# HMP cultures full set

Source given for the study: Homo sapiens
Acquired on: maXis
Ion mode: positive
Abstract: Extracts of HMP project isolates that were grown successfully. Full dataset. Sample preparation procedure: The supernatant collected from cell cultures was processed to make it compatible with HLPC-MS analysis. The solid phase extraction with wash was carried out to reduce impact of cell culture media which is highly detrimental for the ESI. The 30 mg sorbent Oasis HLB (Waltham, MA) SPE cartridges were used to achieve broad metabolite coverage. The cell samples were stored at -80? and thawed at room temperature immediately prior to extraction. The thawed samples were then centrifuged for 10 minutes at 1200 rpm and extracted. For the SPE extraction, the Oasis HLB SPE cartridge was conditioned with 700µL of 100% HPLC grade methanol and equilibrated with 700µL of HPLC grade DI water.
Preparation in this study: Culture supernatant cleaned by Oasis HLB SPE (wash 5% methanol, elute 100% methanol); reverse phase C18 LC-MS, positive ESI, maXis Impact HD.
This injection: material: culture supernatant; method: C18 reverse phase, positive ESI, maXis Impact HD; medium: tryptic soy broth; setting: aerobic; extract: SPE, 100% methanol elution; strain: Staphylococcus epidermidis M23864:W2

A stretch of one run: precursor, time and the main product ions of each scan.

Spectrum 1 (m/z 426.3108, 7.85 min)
# BIG PEAKS (>20%)
84.073	95.079	111.112	285.241	301.115
# MID-SIZE PEAKS (5-20%)
81.060	83.078	97.094	109.094	283.103	284.098	299.260	302.117	341.303

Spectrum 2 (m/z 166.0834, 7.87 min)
# BIG PEAKS (>20%)
120.076	166.086
# MID-SIZE PEAKS (5-20%)
121.081	124.078
# SMALL PEAKS (<5%)
93.061	131.049

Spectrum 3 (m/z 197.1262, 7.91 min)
# BIG PEAKS (>20%)
120.077	197.127
# MID-SIZE PEAKS (5-20%)
80.940	95.051	126.076

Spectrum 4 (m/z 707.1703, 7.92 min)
# BIG PEAKS (>20%)
707.171
# SMALL PEAKS (<5%)
223.062	224.062	225.046	227.042	286.010	287.015	299.057	355.069	357.068	357.116	372.104	373.093	374.102

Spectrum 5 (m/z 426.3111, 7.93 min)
# BIG PEAKS (>20%)
81.062	84.073	85.095	109.096	285.244	301.116
# MID-SIZE PEAKS (5-20%)
83.079	95.080	97.095	123.113	129.097	267.268	299.260	327.287

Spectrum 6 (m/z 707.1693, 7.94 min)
# BIG PEAKS (>20%)
707.170
# SMALL PEAKS (<5%)
223.064	225.042	298.084	356.076	357.069	359.023	372.105	373.103	429.089	430.089	445.126	446.112	447.120

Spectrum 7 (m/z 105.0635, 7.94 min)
# BIG PEAKS (>20%)
105.063
# MID-SIZE PEAKS (5-20%)
79.046	103.048

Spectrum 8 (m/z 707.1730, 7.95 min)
# BIG PEAKS (>20%)
707.170
# MID-SIZE PEAKS (5-20%)
168.053	207.121	224.062	267.104	285.010	300.067	300.092	355.071	372.094	373.099	424.343	431.078
# SMALL PEAKS (<5%)
208.906

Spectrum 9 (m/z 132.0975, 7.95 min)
# BIG PEAKS (>20%)
86.089	132.096
# MID-SIZE PEAKS (5-20%)
116.057	121.961

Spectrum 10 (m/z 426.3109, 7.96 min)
# BIG PEAKS (>20%)
83.077	84.074	95.080	285.242	301.117
# MID-SIZE PEAKS (5-20%)
81.062	85.094	97.094	123.112	129.097	137.128	211.205	284.090	302.119

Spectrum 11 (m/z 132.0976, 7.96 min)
# BIG PEAKS (>20%)
86.089	132.099
# MID-SIZE PEAKS (5-20%)
86.062	87.096	87.997	88.029	103.047	115.016

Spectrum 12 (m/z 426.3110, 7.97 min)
# BIG PEAKS (>20%)
84.073	85.093	283.107	285.243	301.116	341.309
# MID-SIZE PEAKS (5-20%)
81.064	86.098	95.079	109.097	123.109	129.097	299.262	302.120

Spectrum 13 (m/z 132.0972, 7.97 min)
# BIG PEAKS (>20%)
86.089
# MID-SIZE PEAKS (5-20%)
87.995	97.006	106.015	109.013	121.965	132.093
# SMALL PEAKS (<5%)
74.928	88.033	97.999	100.006	112.014

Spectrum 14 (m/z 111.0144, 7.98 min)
# BIG PEAKS (>20%)
87.997	97.004	98.000	106.008
# MID-SIZE PEAKS (5-20%)
89.898	106.993

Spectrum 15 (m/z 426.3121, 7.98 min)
# BIG PEAKS (>20%)
81.061	84.073	95.078	285.241	301.114
# MID-SIZE PEAKS (5-20%)
85.093	101.101	111.111	123.113	129.099	283.103	302.122	341.310	357.139

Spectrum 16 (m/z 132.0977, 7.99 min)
# BIG PEAKS (>20%)
86.090	132.099
# MID-SIZE PEAKS (5-20%)
87.998	97.004	97.999	98.977	109.014	116.066

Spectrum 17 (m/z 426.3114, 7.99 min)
# BIG PEAKS (>20%)
84.074	95.080	285.241	301.118	341.306
# MID-SIZE PEAKS (5-20%)
83.077	85.095	97.095	109.097	111.112	123.112	129.095	302.116	342.303

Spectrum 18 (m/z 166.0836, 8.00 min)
# BIG PEAKS (>20%)
120.076	166.083
# MID-SIZE PEAKS (5-20%)
103.049	121.075	122.084
# SMALL PEAKS (<5%)
104.054	107.043	120.043	124.045	124.078	126.089	148.084	149.080

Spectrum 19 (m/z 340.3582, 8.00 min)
# BIG PEAKS (>20%)
340.359
# MID-SIZE PEAKS (5-20%)
83.079	88.069	182.174
# SMALL PEAKS (<5%)
85.091	110.098	120.051	177.170	203.047	212.201	219.209	281.968	299.052	338.352

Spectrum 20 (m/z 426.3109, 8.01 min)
# BIG PEAKS (>20%)
83.080	84.074	97.092	129.098	284.089	285.242	301.116	341.307
# MID-SIZE PEAKS (5-20%)
81.062	85.093	109.094	111.112	123.109	266.081

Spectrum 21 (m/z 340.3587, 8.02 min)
# BIG PEAKS (>20%)
340.356
# MID-SIZE PEAKS (5-20%)
85.094	88.068	142.117	144.982	149.126	162.902	180.099	198.188	241.028	297.938	321.264	338.337	338.655

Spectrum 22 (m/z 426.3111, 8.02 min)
# BIG PEAKS (>20%)
84.073	95.079	211.206	285.241	301.114	341.307
# MID-SIZE PEAKS (5-20%)
83.078	85.092	97.093	123.108	129.098	267.267	286.249	302.113

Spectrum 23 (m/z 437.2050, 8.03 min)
# BIG PEAKS (>20%)
136.071	203.100	207.108
# MID-SIZE PEAKS (5-20%)
86.091	91.046	118.061	184.883	196.983	204.105	256.075	286.850	313.275	366.167	422.193

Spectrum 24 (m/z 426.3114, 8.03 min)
# BIG PEAKS (>20%)
84.073	85.096	129.097	285.238	301.115	341.307
# MID-SIZE PEAKS (5-20%)
84.059	85.073	95.076	97.097	109.097	123.109	130.083	271.226

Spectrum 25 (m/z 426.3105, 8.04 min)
# BIG PEAKS (>20%)
84.074	95.079	285.243	301.114	341.306
# MID-SIZE PEAKS (5-20%)
85.096	109.096	111.110	123.106	129.096	137.129	186.111	211.198	284.089

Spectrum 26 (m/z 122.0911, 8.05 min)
# BIG PEAKS (>20%)
105.063	122.093
# MID-SIZE PEAKS (5-20%)
79.053	95.053	103.048	106.070	116.970

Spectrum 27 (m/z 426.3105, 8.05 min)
# BIG PEAKS (>20%)
81.064	84.072	95.080	101.103	129.096	211.202	285.240	301.117	341.307
# MID-SIZE PEAKS (5-20%)
83.078	97.093	111.112	137.129	302.118

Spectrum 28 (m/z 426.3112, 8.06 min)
# BIG PEAKS (>20%)
84.075	95.079	97.094	129.098	285.239	301.115	302.116	341.313
# MID-SIZE PEAKS (5-20%)
83.077	85.094	99.111	109.095	271.225	283.110

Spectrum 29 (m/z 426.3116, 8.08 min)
# BIG PEAKS (>20%)
84.074	95.080	97.095	123.113	129.096	285.241	301.113	341.305	357.145
# MID-SIZE PEAKS (5-20%)
81.061	137.129	211.205	283.112	302.119

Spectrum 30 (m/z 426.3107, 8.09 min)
# BIG PEAKS (>20%)
81.061	83.078	84.073	85.094	95.078	97.095	109.096	129.096	266.077	285.242	301.119	302.122	313.276
# MID-SIZE PEAKS (5-20%)
271.228

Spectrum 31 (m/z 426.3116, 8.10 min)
# BIG PEAKS (>20%)
84.073	285.240	301.114
# MID-SIZE PEAKS (5-20%)
85.093	95.077	97.092	109.095	123.113	137.130	211.203	267.270	271.229	284.083	341.306

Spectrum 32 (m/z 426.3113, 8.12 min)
# BIG PEAKS (>20%)
84.072	95.078	129.097	285.243	301.115
# MID-SIZE PEAKS (5-20%)
85.090	109.094	211.204	221.154	284.090	299.254	302.101	313.275	327.295

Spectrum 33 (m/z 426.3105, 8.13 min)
# BIG PEAKS (>20%)
83.077	84.074	123.109	137.127	285.243	301.116
# MID-SIZE PEAKS (5-20%)
85.093	95.079	97.096	211.202	266.078	283.108	299.260	341.309

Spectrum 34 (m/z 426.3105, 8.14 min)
# BIG PEAKS (>20%)
81.063	84.073	85.092	95.078	97.096	123.108	129.097	285.245	301.116	341.310
# MID-SIZE PEAKS (5-20%)
111.088	211.202	284.087	342.305

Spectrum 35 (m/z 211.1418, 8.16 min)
# BIG PEAKS (>20%)
211.143
# MID-SIZE PEAKS (5-20%)
84.072	86.088	98.053	99.058	133.062	135.112	138.092	167.150	182.137	183.145	194.121
# SMALL PEAKS (<5%)
138.111

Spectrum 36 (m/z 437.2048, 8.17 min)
# BIG PEAKS (>20%)
136.070	203.100
# MID-SIZE PEAKS (5-20%)
83.078	85.091	98.978	207.109	230.114	235.111	252.875	261.132	279.268	283.116	308.033	366.157

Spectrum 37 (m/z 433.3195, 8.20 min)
# BIG PEAKS (>20%)
84.075	85.094	95.077	111.112	299.258	301.117
# MID-SIZE PEAKS (5-20%)
81.064	83.075	97.094	129.099	203.104	203.138	266.076	284.088

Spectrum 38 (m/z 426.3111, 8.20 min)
# BIG PEAKS (>20%)
81.062	84.073	95.079	111.108	129.096	151.147	267.269	283.103	285.246	286.227	301.115
# MID-SIZE PEAKS (5-20%)
85.094	123.113	186.106

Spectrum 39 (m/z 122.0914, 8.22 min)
# BIG PEAKS (>20%)
105.064
# MID-SIZE PEAKS (5-20%)
106.066	122.090
# SMALL PEAKS (<5%)
79.049	117.954

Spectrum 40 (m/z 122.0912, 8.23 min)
# BIG PEAKS (>20%)
105.064	122.090
# MID-SIZE PEAKS (5-20%)
79.050
# SMALL PEAKS (<5%)
103.047	106.075

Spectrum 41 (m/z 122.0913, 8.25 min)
# BIG PEAKS (>20%)
105.064	122.093
# MID-SIZE PEAKS (5-20%)
79.047	106.068
# SMALL PEAKS (<5%)
103.052	106.886

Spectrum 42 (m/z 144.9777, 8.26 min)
# BIG PEAKS (>20%)
121.962	144.977
# MID-SIZE PEAKS (5-20%)
91.035	98.054	121.941	123.953	130.073	131.953
# SMALL PEAKS (<5%)
122.961	123.969

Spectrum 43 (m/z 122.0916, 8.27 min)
# BIG PEAKS (>20%)
105.064
# MID-SIZE PEAKS (5-20%)
103.045	106.067	122.091
# SMALL PEAKS (<5%)
79.042	92.042	105.033

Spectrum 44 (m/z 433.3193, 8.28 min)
# BIG PEAKS (>20%)
83.077	84.072	95.080	299.259	301.115
# MID-SIZE PEAKS (5-20%)
85.081	85.093	97.091	109.098	111.110	129.094	136.072	267.264	284.087

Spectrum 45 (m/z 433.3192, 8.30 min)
# BIG PEAKS (>20%)
81.062	84.074	95.077	283.106	299.259	301.117
# MID-SIZE PEAKS (5-20%)
85.093	97.096	109.093	111.112	123.110	203.100	284.090	341.298

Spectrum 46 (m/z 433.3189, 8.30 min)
# BIG PEAKS (>20%)
84.073	95.078	203.102	283.102	299.259	301.116
# MID-SIZE PEAKS (5-20%)
81.063	85.093	97.094	109.094	111.111	123.112	129.098	341.306

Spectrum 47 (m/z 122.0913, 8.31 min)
# BIG PEAKS (>20%)
105.064	122.090
# MID-SIZE PEAKS (5-20%)
79.049	105.040	106.067
# SMALL PEAKS (<5%)
104.050	119.060

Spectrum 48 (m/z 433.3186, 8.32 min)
# BIG PEAKS (>20%)
84.073	95.079	129.099	299.258	301.115	341.306
# MID-SIZE PEAKS (5-20%)
81.063	85.094	97.094	123.112	203.103	283.106	284.090	300.253

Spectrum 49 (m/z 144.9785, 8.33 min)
# BIG PEAKS (>20%)
121.960	123.955	144.976
# MID-SIZE PEAKS (5-20%)
86.054	131.955
# SMALL PEAKS (<5%)
98.052

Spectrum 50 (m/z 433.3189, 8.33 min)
# BIG PEAKS (>20%)
84.074	97.096	299.256	301.116	341.307
# MID-SIZE PEAKS (5-20%)
81.062	83.077	85.078	85.095	95.079	186.110	266.077	283.105	284.092

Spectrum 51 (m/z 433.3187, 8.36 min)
# BIG PEAKS (>20%)
81.062	84.072	85.092	95.080	123.113	299.259	301.115
# MID-SIZE PEAKS (5-20%)
83.076	97.096	109.097	111.110	203.099	300.267	341.308

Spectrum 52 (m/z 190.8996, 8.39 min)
# BIG PEAKS (>20%)
100.052	108.895	114.039	130.051	133.102	135.085	144.038	146.056	150.092	173.077	173.091	174.078	178.895	179.102

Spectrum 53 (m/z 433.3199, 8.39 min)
# BIG PEAKS (>20%)
83.077	84.073	85.094	95.079	283.107	299.259	301.114	341.308
# MID-SIZE PEAKS (5-20%)
97.094	109.095	123.111	129.096	302.123	357.143

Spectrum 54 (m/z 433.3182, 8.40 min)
# BIG PEAKS (>20%)
84.073	95.079	299.258	301.116	341.307
# MID-SIZE PEAKS (5-20%)
81.062	83.078	85.095	97.094	109.095	123.113	129.096	266.077	284.083

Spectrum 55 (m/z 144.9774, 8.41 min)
# BIG PEAKS (>20%)
121.961
# MID-SIZE PEAKS (5-20%)
84.072	123.962	144.979
# SMALL PEAKS (<5%)
122.962

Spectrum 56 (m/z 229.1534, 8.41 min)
# BIG PEAKS (>20%)
229.151
# MID-SIZE PEAKS (5-20%)
90.968	95.084	124.085	141.943	178.885	181.096	182.095	183.145	211.119

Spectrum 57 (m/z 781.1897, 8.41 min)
# BIG PEAKS (>20%)
781.189
# MID-SIZE PEAKS (5-20%)
223.067	225.040	225.064	285.008	299.058	300.063	355.073	371.100	372.097	373.096	374.102	431.070	431.095

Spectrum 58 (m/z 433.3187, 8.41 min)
# BIG PEAKS (>20%)
84.073	299.256	301.118
# MID-SIZE PEAKS (5-20%)
81.060	83.079	95.079	99.110	109.094	123.111	125.129	129.097	283.107	284.099	341.305

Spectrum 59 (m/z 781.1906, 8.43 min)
# BIG PEAKS (>20%)
781.188
# MID-SIZE PEAKS (5-20%)
225.041	266.996	371.103	372.103
# SMALL PEAKS (<5%)
356.084	357.058	359.034	361.035	374.103	445.130	446.122	447.118	448.118

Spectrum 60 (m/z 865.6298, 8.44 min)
# BIG PEAKS (>20%)
301.122	565.524	566.521	865.629
# MID-SIZE PEAKS (5-20%)
85.090	97.095	129.099	250.079	285.246	527.270
# SMALL PEAKS (<5%)
313.275	486.668	523.494	524.491

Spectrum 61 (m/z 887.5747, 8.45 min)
# BIG PEAKS (>20%)
887.575
# MID-SIZE PEAKS (5-20%)
631.333	659.356
# SMALL PEAKS (<5%)
84.071	184.886	313.269	314.273	323.099	405.140	497.309	523.471	632.336	633.348	660.365

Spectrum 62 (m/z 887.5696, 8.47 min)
# BIG PEAKS (>20%)
887.574
# MID-SIZE PEAKS (5-20%)
405.142	631.347	659.367
# SMALL PEAKS (<5%)
87.977	203.891	285.242	313.274	314.273	407.134	632.333	633.344	660.376	866.634

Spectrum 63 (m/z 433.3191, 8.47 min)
# BIG PEAKS (>20%)
84.073	95.080	129.099	203.101	299.259	301.116	341.302
# MID-SIZE PEAKS (5-20%)
83.080	85.095	97.093	111.112	137.128	266.075	302.119

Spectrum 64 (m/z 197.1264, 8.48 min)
# BIG PEAKS (>20%)
120.075	197.127
# MID-SIZE PEAKS (5-20%)
100.072	103.048	104.054	147.107	152.085	153.127	156.048	165.036	169.129
# SMALL PEAKS (<5%)
98.055	123.072	181.098

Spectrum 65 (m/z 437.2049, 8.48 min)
# BIG PEAKS (>20%)
136.072	203.099	207.112
# MID-SIZE PEAKS (5-20%)
97.094	120.076	132.086	137.137	221.147	268.276	299.256	301.111	301.255	311.270	341.310

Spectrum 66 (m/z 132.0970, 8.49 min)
# BIG PEAKS (>20%)
86.090	132.096
# MID-SIZE PEAKS (5-20%)
88.032	97.004	107.007	121.021

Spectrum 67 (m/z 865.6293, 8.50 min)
# BIG PEAKS (>20%)
301.111	565.524	865.630
# MID-SIZE PEAKS (5-20%)
80.941	83.079	95.079	96.087	137.125	283.089	296.305	309.129	526.822	566.529	861.618

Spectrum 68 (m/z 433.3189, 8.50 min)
# BIG PEAKS (>20%)
81.064	84.073	95.079	129.097	301.114
# MID-SIZE PEAKS (5-20%)
83.078	85.093	97.094	137.127	203.101	267.266	284.083	299.267	300.262

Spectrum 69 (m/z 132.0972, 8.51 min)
# BIG PEAKS (>20%)
86.088	132.095
# MID-SIZE PEAKS (5-20%)
75.085	88.121	98.003	112.017	115.069	120.023
# SMALL PEAKS (<5%)
88.987	121.970

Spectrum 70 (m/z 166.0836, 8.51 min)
# BIG PEAKS (>20%)
120.076	166.086
# MID-SIZE PEAKS (5-20%)
107.041	110.085	117.058	121.081	124.080	131.047	148.051

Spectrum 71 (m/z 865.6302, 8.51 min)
# BIG PEAKS (>20%)
565.519	566.521	865.629
# MID-SIZE PEAKS (5-20%)
84.075	95.079	97.093	109.097	301.123
# SMALL PEAKS (<5%)
129.095	137.128	208.909	546.649	563.517	567.547

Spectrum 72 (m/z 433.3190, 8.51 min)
# BIG PEAKS (>20%)
84.074	95.077	97.096	299.258	301.115	341.307
# MID-SIZE PEAKS (5-20%)
85.095	109.094	111.110	123.109	129.100	137.126	271.226	302.119

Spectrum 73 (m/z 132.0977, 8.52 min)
# BIG PEAKS (>20%)
86.089	132.096
# MID-SIZE PEAKS (5-20%)
97.005
# SMALL PEAKS (<5%)
86.904	97.077	115.902	115.962	116.068	121.962

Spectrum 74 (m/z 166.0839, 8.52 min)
# BIG PEAKS (>20%)
120.076	124.085
# MID-SIZE PEAKS (5-20%)
97.071	107.043	107.056	118.067	131.021	139.122	149.056
# SMALL PEAKS (<5%)
84.069	103.047

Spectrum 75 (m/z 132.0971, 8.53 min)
# BIG PEAKS (>20%)
86.090	132.097
# MID-SIZE PEAKS (5-20%)
86.112	103.047	111.011
# SMALL PEAKS (<5%)
116.925	121.965

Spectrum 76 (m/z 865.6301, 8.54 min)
# BIG PEAKS (>20%)
97.097	301.120	565.518	865.628
# MID-SIZE PEAKS (5-20%)
81.062	83.077	85.095	109.097	123.111	128.149	187.109	268.270	566.508	566.543

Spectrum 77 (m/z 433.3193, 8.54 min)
# BIG PEAKS (>20%)
84.073	95.080	301.116	341.305
# MID-SIZE PEAKS (5-20%)
81.062	83.078	85.075	85.094	109.094	111.086	203.098	299.262	302.115	342.309

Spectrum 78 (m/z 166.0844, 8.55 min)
# BIG PEAKS (>20%)
120.077	166.084
# MID-SIZE PEAKS (5-20%)
107.043	124.084	125.084	126.087	131.048	149.053
# SMALL PEAKS (<5%)
84.952	148.082	149.080

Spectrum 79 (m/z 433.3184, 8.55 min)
# BIG PEAKS (>20%)
81.062	84.073	85.075	95.081	109.094	111.110	123.110	129.097	299.259	301.116	302.115	341.308
# MID-SIZE PEAKS (5-20%)
83.078	283.105

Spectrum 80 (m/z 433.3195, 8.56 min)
# BIG PEAKS (>20%)
81.063	84.074	299.260	301.115	341.306
# MID-SIZE PEAKS (5-20%)
83.078	85.094	95.079	109.097	129.098	267.272	284.086	302.120	342.304

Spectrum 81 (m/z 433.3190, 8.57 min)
# BIG PEAKS (>20%)
84.072	85.093	95.080	299.257	301.116
# MID-SIZE PEAKS (5-20%)
83.079	97.096	109.097	111.086	123.111	129.097	137.127	267.269	341.305

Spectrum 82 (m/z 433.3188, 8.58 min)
# BIG PEAKS (>20%)
84.073	299.257	301.116
# MID-SIZE PEAKS (5-20%)
81.060	83.079	85.094	95.078	109.097	123.113	129.097	137.129	283.106	302.119	341.305

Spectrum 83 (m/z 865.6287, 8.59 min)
# BIG PEAKS (>20%)
301.119	565.525	865.627
# MID-SIZE PEAKS (5-20%)
95.078	123.109	129.098	267.271	341.300	342.773	566.530	567.536
# SMALL PEAKS (<5%)
81.065	85.094	862.632

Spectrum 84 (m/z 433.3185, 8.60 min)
# BIG PEAKS (>20%)
84.074	95.080	97.096	129.097	284.094	299.258	301.116
# MID-SIZE PEAKS (5-20%)
81.063	85.093	109.090	203.101	283.105	300.257	341.306

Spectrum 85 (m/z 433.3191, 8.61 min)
# BIG PEAKS (>20%)
81.063	84.073	85.093	95.078	109.095	129.098	283.107	299.257	301.116	341.301
# MID-SIZE PEAKS (5-20%)
123.112	284.087	300.260	357.144

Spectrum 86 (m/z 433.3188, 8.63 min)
# BIG PEAKS (>20%)
83.079	84.074	85.093	95.079	109.095	123.111	203.103	283.105	299.258	301.114
# MID-SIZE PEAKS (5-20%)
85.078	97.095	129.097	341.304

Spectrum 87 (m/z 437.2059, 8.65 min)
# BIG PEAKS (>20%)
84.072	136.072	203.101
# MID-SIZE PEAKS (5-20%)
83.080	95.080	97.090	109.095	111.109	123.111	283.108	299.266	301.122	322.190	419.165

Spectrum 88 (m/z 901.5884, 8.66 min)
# BIG PEAKS (>20%)
901.587
# MID-SIZE PEAKS (5-20%)
617.321	645.347	659.361
# SMALL PEAKS (<5%)
271.223	299.258	347.096	405.137	538.487	539.498	618.317	646.350	660.365	687.394

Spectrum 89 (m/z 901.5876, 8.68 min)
# BIG PEAKS (>20%)
901.588
# MID-SIZE PEAKS (5-20%)
617.318
# SMALL PEAKS (<5%)
272.228	341.305	405.138	538.496	618.311	618.356	619.319	645.347	646.361	659.359	687.397	688.399

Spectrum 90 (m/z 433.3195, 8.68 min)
# BIG PEAKS (>20%)
84.073	85.093	95.079	97.094	109.097	129.097	137.128	203.100	299.262	301.116	341.305
# MID-SIZE PEAKS (5-20%)
81.062	186.111	369.345

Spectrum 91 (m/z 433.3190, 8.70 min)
# BIG PEAKS (>20%)
84.073	85.094	95.079	97.095	123.112	299.258	301.114
# MID-SIZE PEAKS (5-20%)
81.064	109.094	111.086	203.100	271.232	283.104	341.298
